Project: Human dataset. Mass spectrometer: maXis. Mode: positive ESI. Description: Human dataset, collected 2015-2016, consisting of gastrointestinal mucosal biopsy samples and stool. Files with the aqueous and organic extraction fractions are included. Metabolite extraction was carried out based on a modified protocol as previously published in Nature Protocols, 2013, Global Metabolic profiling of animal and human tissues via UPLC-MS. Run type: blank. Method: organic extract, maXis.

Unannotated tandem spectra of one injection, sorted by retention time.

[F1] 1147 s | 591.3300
{"MZ": [591.3297, 589.8193, 482.1248, 433.2074, 425.1241, 335.1234, 329.1577, 326.6814, 326.1283, 254.9897, 215.0734, 184.8652, 176.0439, 133.0358],
 "abundance": [100, 6, 7, 6, 21, 6, 6, 5, 6, 5, 7, 8, 6, 6]}

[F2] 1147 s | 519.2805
{"MZ": [519.2817, 517.3329, 517.2703, 439.0782, 421.0615, 411.3931, 353.0748, 337.0828, 285.9331, 281.2336, 212.8783, 144.0620, 133.0909, 119.0669],
 "abundance": [100, 10, 25, 20, 14, 9, 9, 18, 9, 9, 10, 10, 10, 9]}

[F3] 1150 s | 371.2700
{"MZ": [371.2697, 369.4221, 283.2574, 268.2578, 232.8848, 209.1614, 193.8579, 190.1149, 142.1647, 135.0833, 129.0552, 121.1020, 115.9795, 101.0605],
 "abundance": [100, 11, 15, 14, 10, 10, 17, 12, 11, 12, 11, 12, 10, 10]}

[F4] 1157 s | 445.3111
{"MZ": [445.3128, 443.2998, 395.7683, 340.1272, 327.8885, 301.9041, 270.8436, 227.2351, 172.0401, 166.9790, 159.9709, 116.0134, 115.9855, 110.0625],
 "abundance": [100, 11, 10, 11, 10, 10, 10, 10, 10, 11, 10, 10, 11, 10]}

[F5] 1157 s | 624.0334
{"MZ": [622.0292, 558.0145, 540.0048, 477.9876],
 "abundance": [100, 4, 10, 5]}

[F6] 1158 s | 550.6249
{"MZ": [550.6255, 548.3843, 548.3218, 547.3787, 492.7723, 481.1352, 465.7724, 392.7724, 381.1572, 298.3460, 182.9937, 159.0034, 149.1305, 120.0821],
 "abundance": [100, 20, 8, 46, 6, 7, 6, 6, 18, 9, 6, 6, 9, 7]}

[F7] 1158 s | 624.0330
{"MZ": [622.0292, 558.0145, 540.0051, 477.9890],
 "abundance": [100, 5, 14, 7]}

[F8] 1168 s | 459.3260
{"MZ": [459.3282, 407.1993, 344.8323, 339.1959, 318.7921, 309.2989, 293.1028, 252.8749, 251.0700, 233.0430, 177.1047, 176.8667, 141.9584, 117.9786],
 "abundance": [100, 10, 12, 16, 16, 11, 11, 11, 10, 10, 9, 10, 10, 10]}

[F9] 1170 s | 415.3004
{"MZ": [415.3010, 371.1745, 362.8766, 327.9752, 288.2874, 249.0805, 225.8650, 204.0548, 178.9853, 169.0197, 168.0623, 160.0455, 141.9616, 124.0041],
 "abundance": [100, 9, 9, 9, 10, 15, 9, 11, 9, 10, 11, 9, 9, 9]}

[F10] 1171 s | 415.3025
{"MZ": [415.3016, 393.2139, 304.8193, 301.7764, 281.9937, 276.0866, 266.2830, 260.9128, 258.8811, 236.9831, 206.0756, 189.1541, 159.9699, 145.9626],
 "abundance": [100, 9, 8, 9, 9, 9, 9, 10, 9, 9, 8, 8, 17, 12]}

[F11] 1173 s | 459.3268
{"MZ": [459.3264, 375.2141, 357.2036, 347.8286, 336.3797, 320.8610, 293.1059, 291.0853, 270.7783, 259.8800, 246.8609, 201.8578, 140.0323, 140.0135],
 "abundance": [100, 9, 9, 8, 8, 9, 13, 8, 9, 8, 8, 8, 11, 8]}

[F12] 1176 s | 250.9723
{"MZ": [222.8456, 200.8697, 192.9925, 180.9156, 151.9767, 149.0721, 134.9697, 133.9687, 126.9677, 117.9603, 116.9584, 115.9600, 113.9632, 97.1303],
 "abundance": [12, 11, 12, 12, 12, 13, 14, 24, 11, 22, 21, 100, 16, 12]}

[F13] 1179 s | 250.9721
{"MZ": [216.8332, 200.8727, 190.9362, 188.9135, 185.9553, 185.9263, 181.9303, 175.8818, 167.9281, 162.8896, 133.9698, 116.9643, 115.9606, 114.9665],
 "abundance": [9, 16, 10, 9, 11, 13, 9, 10, 8, 9, 32, 9, 100, 12]}

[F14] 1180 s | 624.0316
{"MZ": [622.0287, 558.0156, 540.0052, 477.9882, 393.9699],
 "abundance": [100, 5, 15, 5, 4]}

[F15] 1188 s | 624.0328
{"MZ": [622.0284, 558.0146, 540.0048, 477.9868, 475.9929],
 "abundance": [100, 4, 14, 6, 4]}

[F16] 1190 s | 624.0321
{"MZ": [622.0284, 540.0057, 477.9879],
 "abundance": [100, 13, 5]}

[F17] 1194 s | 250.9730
{"MZ": [192.9842, 191.9335, 190.9324, 167.9189, 151.9791, 138.1239, 133.9682, 117.9611, 116.9586, 115.9833, 115.9599, 114.1516, 113.9653, 53.0836],
 "abundance": [12, 10, 10, 16, 10, 9, 18, 10, 15, 11, 100, 10, 9, 13]}
